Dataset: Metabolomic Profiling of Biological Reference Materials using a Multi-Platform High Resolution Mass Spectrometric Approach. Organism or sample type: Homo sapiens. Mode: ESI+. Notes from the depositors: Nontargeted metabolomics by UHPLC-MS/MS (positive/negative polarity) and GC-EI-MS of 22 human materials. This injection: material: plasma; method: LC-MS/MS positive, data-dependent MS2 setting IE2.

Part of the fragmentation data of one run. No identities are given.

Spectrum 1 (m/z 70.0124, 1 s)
{56.9650 ... 1000 | 67.5098 ... 272}

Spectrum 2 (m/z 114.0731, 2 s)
{72.9370 ... 1000 | 73.0467 ... 32 | 90.9475 ... 638 | 91.0571 ... 126 | 108.9581 ... 172}

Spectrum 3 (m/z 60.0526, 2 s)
{59.9303 ... 11 | 60.0446 ... 1000 | 60.0527 ... 699 | 60.0809 ... 529}

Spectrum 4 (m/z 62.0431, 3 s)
{56.9820 ... 37 | 59.5213 ... 70 | 62.0431 ... 1000}

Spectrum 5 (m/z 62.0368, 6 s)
{58.7761 ... 65 | 62.0368 ... 1000}

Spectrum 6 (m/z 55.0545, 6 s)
{51.0233 ... 16 | 53.0025 ... 171 | 53.0389 ... 339 | 55.0545 ... 1000}

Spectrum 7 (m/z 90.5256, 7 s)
{56.9650 ... 33 | 65.0386 ... 42 | 70.0650 ... 30 | 71.9293 ... 89 | 72.0808 ... 229 | 72.9370 ... 1000 | 73.0467 ... 151 | 79.0208 ... 42 | 81.0001 ... 33}

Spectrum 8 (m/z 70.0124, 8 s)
{56.9650 ... 1000 | 67.5099 ... 200}

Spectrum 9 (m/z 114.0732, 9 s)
{72.9371 ... 1000 | 90.9476 ... 631 | 91.0572 ... 118 | 108.9582 ... 173}

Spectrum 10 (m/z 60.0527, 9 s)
{59.9304 ... 16 | 60.0446 ... 1000 | 60.0527 ... 735 | 60.0810 ... 607}

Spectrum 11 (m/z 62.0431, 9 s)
{59.5212 ... 87 | 62.0431 ... 1000}

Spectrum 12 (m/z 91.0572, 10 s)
{62.9898 ... 33 | 65.0387 ... 40 | 72.9371 ... 1000 | 73.0467 ... 209 | 79.0210 ... 69 | 91.0533 ... 112 | 91.0581 ... 683}

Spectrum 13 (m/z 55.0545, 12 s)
{51.0232 ... 11 | 53.0025 ... 197 | 53.0389 ... 371 | 55.0545 ... 1000}

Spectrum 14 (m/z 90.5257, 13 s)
{62.9899 ... 32 | 65.0387 ... 42 | 71.9293 ... 86 | 72.0807 ... 272 | 72.9371 ... 1000 | 73.0468 ... 189 | 79.0210 ... 41 | 81.0001 ... 36}

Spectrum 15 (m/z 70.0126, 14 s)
{55.9877 ... 31 | 56.9650 ... 1000 | 58.5047 ... 49 | 67.5100 ... 340}

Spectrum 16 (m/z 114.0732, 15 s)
{72.9371 ... 1000 | 90.9476 ... 680 | 91.0572 ... 115 | 108.9582 ... 162}

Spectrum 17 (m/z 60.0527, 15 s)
{54.0058 ... 10 | 60.0527 ... 1000}

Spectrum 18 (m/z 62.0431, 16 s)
{52.3364 ... 42 | 55.0860 ... 39 | 56.4400 ... 42 | 59.4818 ... 40 | 59.5213 ... 80 | 62.0432 ... 1000}

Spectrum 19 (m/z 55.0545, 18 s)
{53.0025 ... 175 | 53.0389 ... 357 | 55.0545 ... 1000}

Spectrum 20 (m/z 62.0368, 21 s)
{59.5213 ... 198 | 62.0369 ... 1000}

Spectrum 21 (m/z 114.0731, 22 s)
{72.9371 ... 1000 | 90.9476 ... 624 | 91.0572 ... 116 | 108.9581 ... 168}

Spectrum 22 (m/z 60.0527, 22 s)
{54.0058 ... 11 | 60.0527 ... 1000}

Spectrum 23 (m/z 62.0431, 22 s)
{52.1937 ... 38 | 59.5213 ... 52 | 62.0432 ... 1000}

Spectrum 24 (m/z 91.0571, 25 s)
{62.9898 ... 42 | 65.0386 ... 43 | 72.9370 ... 1000 | 73.0467 ... 208 | 79.0209 ... 49 | 91.0533 ... 126 | 91.0571 ... 692}

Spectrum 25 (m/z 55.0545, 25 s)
{53.0025 ... 182 | 53.0389 ... 365 | 55.0545 ... 1000}

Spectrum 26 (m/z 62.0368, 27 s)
{56.3848 ... 57 | 56.8932 ... 58 | 57.7691 ... 53 | 59.5213 ... 149 | 62.0368 ... 1000}

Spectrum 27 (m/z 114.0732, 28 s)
{72.9371 ... 1000 | 90.9475 ... 663 | 91.0572 ... 118 | 108.9581 ... 160}

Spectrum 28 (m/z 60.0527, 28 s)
{52.8955 ... 9 | 60.0527 ... 1000}

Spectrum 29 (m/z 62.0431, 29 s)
{60.9542 ... 44 | 62.0321 ... 295 | 62.0368 ... 646 | 62.0432 ... 1000}

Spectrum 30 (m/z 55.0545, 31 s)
{51.0233 ... 14 | 53.0025 ... 162 | 53.0389 ... 342 | 55.0545 ... 1000}

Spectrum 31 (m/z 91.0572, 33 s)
{61.0106 ... 33 | 62.9899 ... 37 | 65.0386 ... 41 | 72.9371 ... 1000 | 73.0468 ... 206 | 79.0209 ... 54 | 81.0001 ... 45 | 91.0533 ... 130 | 91.0581 ... 759}

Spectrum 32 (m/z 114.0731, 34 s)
{72.9371 ... 1000 | 90.9476 ... 670 | 91.0572 ... 121 | 108.9582 ... 180}

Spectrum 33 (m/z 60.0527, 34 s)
{59.9305 ... 16 | 59.9611 ... 7 | 60.0446 ... 1000 | 60.0527 ... 776 | 60.0810 ... 627}

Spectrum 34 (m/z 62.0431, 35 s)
{57.6776 ... 38 | 59.5212 ... 111 | 62.0432 ... 1000}

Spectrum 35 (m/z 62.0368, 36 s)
{53.1207 ... 64 | 57.8659 ... 64 | 57.8772 ... 60 | 62.0368 ... 1000}

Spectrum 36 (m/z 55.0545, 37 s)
{51.0232 ... 13 | 53.0025 ... 141 | 53.0389 ... 338 | 55.0545 ... 1000}

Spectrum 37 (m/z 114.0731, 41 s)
{72.9370 ... 1000 | 73.0467 ... 34 | 90.9475 ... 638 | 91.0572 ... 128 | 108.9581 ... 178}

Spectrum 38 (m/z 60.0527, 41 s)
{54.0058 ... 12 | 54.1130 ... 11 | 60.0527 ... 1000}

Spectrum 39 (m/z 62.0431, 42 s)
{59.5214 ... 51 | 59.5323 ... 45 | 62.0431 ... 1000}

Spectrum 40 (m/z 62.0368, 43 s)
{59.5213 ... 109 | 62.0368 ... 1000}

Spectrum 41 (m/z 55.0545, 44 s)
{51.0232 ... 19 | 53.0025 ... 157 | 53.0389 ... 366 | 55.0545 ... 1000}

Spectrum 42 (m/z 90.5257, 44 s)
{61.0105 ... 30 | 65.0386 ... 41 | 71.9293 ... 97 | 72.0807 ... 282 | 72.9371 ... 1000 | 73.0467 ... 190 | 79.0209 ... 49}

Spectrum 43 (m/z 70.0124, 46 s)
{56.9650 ... 1000 | 58.5048 ... 49 | 67.5099 ... 374}

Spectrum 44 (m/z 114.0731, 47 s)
{72.9370 ... 1000 | 90.9475 ... 672 | 91.0572 ... 128 | 108.9581 ... 170}

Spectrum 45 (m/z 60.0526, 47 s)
{59.9305 ... 18 | 60.0446 ... 1000 | 60.0527 ... 910 | 60.0809 ... 712}

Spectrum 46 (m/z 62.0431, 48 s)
{50.0662 ... 36 | 54.4367 ... 39 | 55.3812 ... 38 | 59.2995 ... 38 | 59.5213 ... 51 | 62.0432 ... 1000}

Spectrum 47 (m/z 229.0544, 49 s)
{88.0757 ... 40 | 116.9658 ... 101 | 144.9609 ... 1000 | 187.0080 ... 260 | 229.0535 ... 69}

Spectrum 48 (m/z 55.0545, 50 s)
{53.0025 ... 156 | 53.0389 ... 388 | 55.0545 ... 1000}

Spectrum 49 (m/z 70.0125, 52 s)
{56.9650 ... 1000 | 58.5048 ... 66 | 67.5099 ... 310}

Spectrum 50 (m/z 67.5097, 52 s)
{52.5711 ... 56 | 56.9650 ... 1000 | 57.1109 ... 55 | 59.7962 ... 62 | 62.0310 ... 74 | 65.0386 ... 210 | 67.5099 ... 99}

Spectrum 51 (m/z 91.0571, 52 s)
{61.0106 ... 52 | 65.0387 ... 44 | 72.9371 ... 1000 | 73.0468 ... 196 | 79.0210 ... 74 | 81.0002 ... 61 | 91.0534 ... 101 | 91.0581 ... 695}

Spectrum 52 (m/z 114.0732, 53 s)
{72.9371 ... 1000 | 90.9476 ... 688 | 91.0573 ... 107 | 108.9582 ... 178}

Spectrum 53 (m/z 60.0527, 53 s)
{54.0059 ... 9 | 60.0527 ... 1000}

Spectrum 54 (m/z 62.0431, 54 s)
{54.8987 ... 41 | 57.8571 ... 34 | 58.9979 ... 38 | 59.5213 ... 73 | 62.0431 ... 1000}

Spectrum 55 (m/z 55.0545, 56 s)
{51.0233 ... 26 | 53.0025 ... 180 | 53.0389 ... 390 | 55.0545 ... 1000}

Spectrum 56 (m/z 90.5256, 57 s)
{55.9346 ... 34 | 61.0105 ... 31 | 65.0387 ... 33 | 71.9292 ... 91 | 72.0807 ... 261 | 72.9371 ... 1000 | 73.0468 ... 210}

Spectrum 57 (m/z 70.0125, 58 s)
{53.8566 ... 37 | 56.9650 ... 1000 | 67.5099 ... 205}

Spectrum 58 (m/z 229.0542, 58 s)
{116.9660 ... 90 | 144.9610 ... 1000 | 154.8801 ... 48 | 187.0078 ... 236 | 229.0539 ... 93}

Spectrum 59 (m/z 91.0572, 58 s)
{55.9347 ... 31 | 62.9899 ... 38 | 65.0387 ... 30 | 72.9371 ... 1000 | 73.0467 ... 198 | 79.0209 ... 65 | 91.0580 ... 680}

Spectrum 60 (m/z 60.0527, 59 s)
{54.0057 ... 11 | 60.0527 ... 1000}

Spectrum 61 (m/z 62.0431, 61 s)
{51.4829 ... 37 | 52.7232 ... 38 | 59.5214 ... 65 | 62.0432 ... 1000}

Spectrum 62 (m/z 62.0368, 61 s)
{54.2931 ... 54 | 54.6887 ... 56 | 56.8664 ... 54 | 62.0368 ... 1000}

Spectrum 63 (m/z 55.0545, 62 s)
{51.0231 ... 11 | 53.0025 ... 185 | 53.0389 ... 363 | 55.0545 ... 1000}

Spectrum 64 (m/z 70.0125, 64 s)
{56.9650 ... 1000 | 58.5047 ... 38 | 67.5099 ... 260}

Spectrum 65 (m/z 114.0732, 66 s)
{72.9370 ... 1000 | 90.9475 ... 698 | 91.0572 ... 103 | 108.9581 ... 184}

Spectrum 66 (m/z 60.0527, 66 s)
{59.9305 ... 12 | 60.0446 ... 1000 | 60.0527 ... 980 | 60.0810 ... 724}

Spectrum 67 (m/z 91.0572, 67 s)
{65.0387 ... 44 | 72.9371 ... 1000 | 73.0467 ... 200 | 79.0209 ... 58 | 91.0579 ... 733}

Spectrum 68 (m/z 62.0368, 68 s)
{51.7635 ... 47 | 59.5213 ... 135 | 62.0368 ... 1000}

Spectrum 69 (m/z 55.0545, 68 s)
{51.0232 ... 17 | 53.0025 ... 189 | 53.0389 ... 394 | 55.0545 ... 1000}

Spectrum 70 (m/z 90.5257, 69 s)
{65.0387 ... 31 | 71.9293 ... 81 | 72.0807 ... 218 | 72.9371 ... 1000 | 73.0467 ... 174 | 79.0208 ... 40}

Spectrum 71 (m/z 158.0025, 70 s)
{70.9419 ... 112 | 88.9525 ... 49 | 97.0075 ... 305 | 106.8653 ... 30 | 106.9918 ... 308 | 111.9682 ... 312 | 125.0023 ... 1000 | 129.9787 ... 155 | 140.0706 ... 33}

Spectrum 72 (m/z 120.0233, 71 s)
{59.9304 ... 28 | 77.9408 ... 29 | 78.9305 ... 47 | 78.9968 ... 99 | 92.0579 ... 30 | 95.9514 ... 23 | 97.0075 ... 669 | 102.0131 ... 34 | 102.0220 ... 62 | 120.0235 ... 1000}

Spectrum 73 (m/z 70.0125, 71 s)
{56.9650 ... 1000 | 58.5047 ... 41 | 67.5099 ... 265}

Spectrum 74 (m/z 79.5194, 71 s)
{53.0025 ... 133 | 53.0389 ... 47 | 56.9650 ... 1000 | 58.5047 ... 54 | 67.5099 ... 268 | 71.0291 ... 39 | 76.5151 ... 298}

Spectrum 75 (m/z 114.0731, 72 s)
{72.9371 ... 1000 | 90.9476 ... 657 | 91.0572 ... 107 | 108.9581 ... 168}

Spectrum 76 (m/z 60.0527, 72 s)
{58.9327 ... 15 | 59.9305 ... 20 | 59.9408 ... 21 | 59.9612 ... 70 | 60.0446 ... 1000 | 60.0527 ... 987 | 60.0810 ... 651}

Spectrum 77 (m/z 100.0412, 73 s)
{55.0545 ... 37 | 56.9651 ... 74 | 57.9350 ... 56 | 58.9428 ... 40 | 58.9536 ... 71 | 58.9607 ... 63 | 58.9980 ... 1000 | 77.0083 ... 860 | 82.0136 ... 644 | 95.0188 ... 252}

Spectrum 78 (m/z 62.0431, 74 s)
{50.5161 ... 44 | 56.9650 ... 46 | 58.9980 ... 217 | 59.5213 ... 1000 | 62.0432 ... 481 | 62.0463 ... 62}

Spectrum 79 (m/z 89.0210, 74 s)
{56.9650 ... 202 | 60.9579 ... 1000 | 68.9521 ... 284 | 70.9417 ... 50 | 70.9797 ... 47 | 72.0808 ... 54 | 75.9447 ... 271 | 77.0129 ... 120 | 86.0180 ... 67}

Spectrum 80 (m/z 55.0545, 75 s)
{51.0233 ... 15 | 53.0025 ... 186 | 53.0389 ... 379 | 55.0545 ... 1000}

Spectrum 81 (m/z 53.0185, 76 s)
{50.0155 ... 483 | 51.0233 ... 1000}

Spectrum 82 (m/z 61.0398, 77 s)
{56.9649 ... 25 | 61.0398 ... 1000}

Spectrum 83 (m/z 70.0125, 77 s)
{56.9650 ... 1000 | 58.5047 ... 38 | 67.5099 ... 271}

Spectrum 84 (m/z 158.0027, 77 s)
{70.9418 ... 62 | 78.9969 ... 47 | 88.9523 ... 46 | 97.0075 ... 290 | 106.9919 ... 355 | 111.9681 ... 219 | 125.0023 ... 1000 | 129.9786 ... 129}

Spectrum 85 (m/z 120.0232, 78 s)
{60.9507 ... 80 | 60.9954 ... 102 | 78.9304 ... 46 | 78.9969 ... 95 | 79.0058 ... 64 | 84.0111 ... 118 | 97.0075 ... 760 | 100.0242 ... 44 | 102.0218 ... 1000 | 120.0234 ... 997}

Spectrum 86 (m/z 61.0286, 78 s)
{56.9650 ... 1000}

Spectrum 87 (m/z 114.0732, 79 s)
{72.9370 ... 1000 | 90.9475 ... 642 | 91.0572 ... 122 | 108.9581 ... 170}

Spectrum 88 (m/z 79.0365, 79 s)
{56.9650 ... 1000 | 58.5047 ... 35 | 67.5099 ... 269 | 76.5151 ... 226}

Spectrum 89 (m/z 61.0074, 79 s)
{56.9650 ... 1000}

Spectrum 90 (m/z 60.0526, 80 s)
{58.9328 ... 15 | 59.9304 ... 14 | 59.9611 ... 108 | 60.0446 ... 689 | 60.0527 ... 1000 | 60.0809 ... 633}

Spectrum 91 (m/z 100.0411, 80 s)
{56.0496 ... 31 | 57.9349 ... 33 | 58.9980 ... 1000 | 72.0444 ... 42 | 77.0082 ... 890 | 82.0136 ... 653 | 95.0188 ... 254}

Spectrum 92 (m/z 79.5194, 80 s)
{53.0025 ... 57 | 56.9650 ... 1000 | 58.5047 ... 33 | 67.5099 ... 318 | 71.0291 ... 37 | 76.5151 ... 271}

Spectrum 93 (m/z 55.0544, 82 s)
{53.0025 ... 167 | 53.0389 ... 370 | 55.0545 ... 1000}

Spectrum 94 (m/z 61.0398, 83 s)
{56.9649 ... 6 | 61.0398 ... 1000}

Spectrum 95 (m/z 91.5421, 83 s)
{62.9819 ... 1000 | 72.9371 ... 173 | 73.0467 ... 86}

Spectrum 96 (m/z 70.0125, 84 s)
{56.9650 ... 1000 | 67.5099 ... 219}

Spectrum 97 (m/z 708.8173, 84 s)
{90.9767 ... 40 | 158.9641 ... 42 | 164.9200 ... 60 | 226.9502 ... 55 | 232.9086 ... 354 | 242.9246 ... 64 | 300.8948 ... 1000 | 368.8819 ... 615 | 436.8695 ... 356 | 504.8575 ... 91}

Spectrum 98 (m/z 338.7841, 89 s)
{92.0809 ... 64 | 96.9217 ... 1000 | 120.9147 ... 46 | 164.9299 ... 210 | 244.8702 ... 128 | 331.3807 ... 42}

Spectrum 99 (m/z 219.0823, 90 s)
{62.9819 ... 50 | 82.9448 ... 312 | 86.9928 ... 33 | 90.9765 ... 94 | 159.0502 ... 384 | 177.0608 ... 186 | 202.0560 ... 31 | 219.0824 ... 1000}

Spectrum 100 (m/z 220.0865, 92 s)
{62.9819 ... 58 | 82.9448 ... 80 | 86.9929 ... 32 | 133.0373 ... 19 | 159.0502 ... 118 | 160.0541 ... 318 | 177.0611 ... 42 | 178.0643 ... 140 | 203.0593 ... 20 | 220.0856 ... 1000}

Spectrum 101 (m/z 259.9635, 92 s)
{134.0186 ... 1000 | 167.9794 ... 91 | 198.9740 ... 234}

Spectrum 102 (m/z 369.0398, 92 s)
{86.0962 ... 149 | 96.9213 ... 64 | 146.9818 ... 42 | 168.9634 ... 563 | 191.0401 ... 149 | 228.0366 ... 306 | 241.9794 ... 37 | 301.0528 ... 1000}

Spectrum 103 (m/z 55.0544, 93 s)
{51.0234 ... 16 | 53.0025 ... 163 | 53.0389 ... 384 | 55.0545 ... 1000}

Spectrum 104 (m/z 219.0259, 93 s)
{62.9819 ... 155 | 86.9928 ... 86 | 159.0502 ... 1000 | 177.0608 ... 497 | 201.0719 ... 37 | 202.0561 ... 95}

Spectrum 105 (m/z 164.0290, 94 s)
{62.9819 ... 551 | 120.0030 ... 1000 | 164.0291 ... 658}

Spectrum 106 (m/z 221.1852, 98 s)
{104.1068 ... 613 | 203.0522 ... 1000}

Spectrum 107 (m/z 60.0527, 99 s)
{54.0059 ... 12 | 60.0527 ... 1000}

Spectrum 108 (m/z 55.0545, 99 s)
{51.0233 ... 20 | 53.0025 ... 172 | 53.0389 ... 372 | 55.0545 ... 1000}

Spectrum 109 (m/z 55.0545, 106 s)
{51.0232 ... 14 | 53.0025 ... 136 | 53.0389 ... 355 | 55.0545 ... 1000}

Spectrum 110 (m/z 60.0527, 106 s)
{54.0059 ... 5 | 60.0527 ... 1000}

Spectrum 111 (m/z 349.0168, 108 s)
{199.0487 ... 53 | 207.9748 ... 49 | 215.0320 ... 43 | 219.0272 ... 37 | 233.0058 ... 46 | 233.0425 ... 520 | 259.0219 ... 135 | 261.0373 ... 365 | 305.0270 ... 615 | 349.0168 ... 1000}

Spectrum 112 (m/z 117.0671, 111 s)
{70.0651 ... 282 | 71.0684 ... 1000}

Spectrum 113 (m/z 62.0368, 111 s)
{55.2771 ... 22 | 62.0368 ... 1000}

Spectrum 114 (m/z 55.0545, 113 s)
{51.0233 ... 19 | 53.0025 ... 169 | 53.0389 ... 371 | 55.0545 ... 1000}

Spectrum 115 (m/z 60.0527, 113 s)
{54.0059 ... 10 | 60.0527 ... 1000}

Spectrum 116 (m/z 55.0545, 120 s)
{53.0025 ... 179 | 53.0389 ... 358 | 55.0545 ... 1000}

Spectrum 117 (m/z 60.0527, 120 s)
{54.0058 ... 7 | 60.0527 ... 1000}

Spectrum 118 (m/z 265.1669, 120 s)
{69.0335 ... 146 | 122.0727 ... 231 | 132.9578 ... 57 | 160.9530 ... 90 | 178.9628 ... 41 | 188.9841 ... 51 | 218.9940 ... 148 | 237.0051 ... 1000 | 237.0289 ... 56 | 255.0179 ... 33}
